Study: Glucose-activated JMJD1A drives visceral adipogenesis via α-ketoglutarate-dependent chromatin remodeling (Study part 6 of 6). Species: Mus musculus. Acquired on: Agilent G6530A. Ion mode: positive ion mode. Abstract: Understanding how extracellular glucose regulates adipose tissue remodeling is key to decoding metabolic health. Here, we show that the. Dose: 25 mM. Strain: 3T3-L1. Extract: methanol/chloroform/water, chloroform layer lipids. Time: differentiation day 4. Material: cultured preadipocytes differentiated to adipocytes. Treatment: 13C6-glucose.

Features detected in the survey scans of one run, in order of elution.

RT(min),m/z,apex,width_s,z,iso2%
6.94,183.093,2.4e2,7,-,-
6.94,168.124,2.4e2,11,-,-
6.96,127.114,2.8e2,9,-,-
6.97,242.247,6.4e2,5,-,-
6.97,112.075,4.0e2,25,-,-
6.97,282.279,3.9e2,12,-,-
6.97,540.445,3.5e2,5,-,-
6.97,111.087,3.4e2,5,-,-
6.97,448.288,3.0e2,13,-,-
6.97,272.255,2.8e2,6,-,-
6.97,185.115,2.8e2,20,-,-
6.97,249.204,2.5e2,29,-,-
6.98,283.264,3.9e2,10,-,-
6.98,420.314,3.4e2,6,-,-
6.98,360.293,3.4e2,5,-,-
6.98,334.297,2.3e2,5,-,-
6.99,317.267,7.7e2,4,1,-
6.99,387.275,6.1e2,25,1,36
6.99,420.232,3.6e2,56,-,-
6.99,183.086,2.4e2,8,-,-
6.99,113.059,2.2e2,11,-,-
7.00,107.071,5.7e2,7,-,-
7.00,299.255,4.8e2,7,-,-
7.00,296.245,3.2e2,4,-,-
7.00,168.124,2.4e2,11,-,-
7.01,116.106,2.9e2,31,-,-
7.01,256.258,2.8e2,11,-,-
7.01,253.212,2.7e2,31,-,-
7.01,389.323,2.6e2,5,-,-
7.01,241.213,2.4e2,11,-,-
7.02,272.259,5.9e2,7,-,-
7.02,311.313,3.8e2,9,-,-
7.02,237.181,2.9e2,7,-,-
7.02,129.056,2.5e2,23,-,-
7.03,496.420,4.8e2,6,-,-
7.03,168.037,4.1e2,36,-,-
7.03,401.285,3.4e2,7,-,-
7.03,237.220,2.9e2,7,-,-
7.03,434.247,2.6e2,13,-,-
7.03,142.125,2.5e2,3,-,-
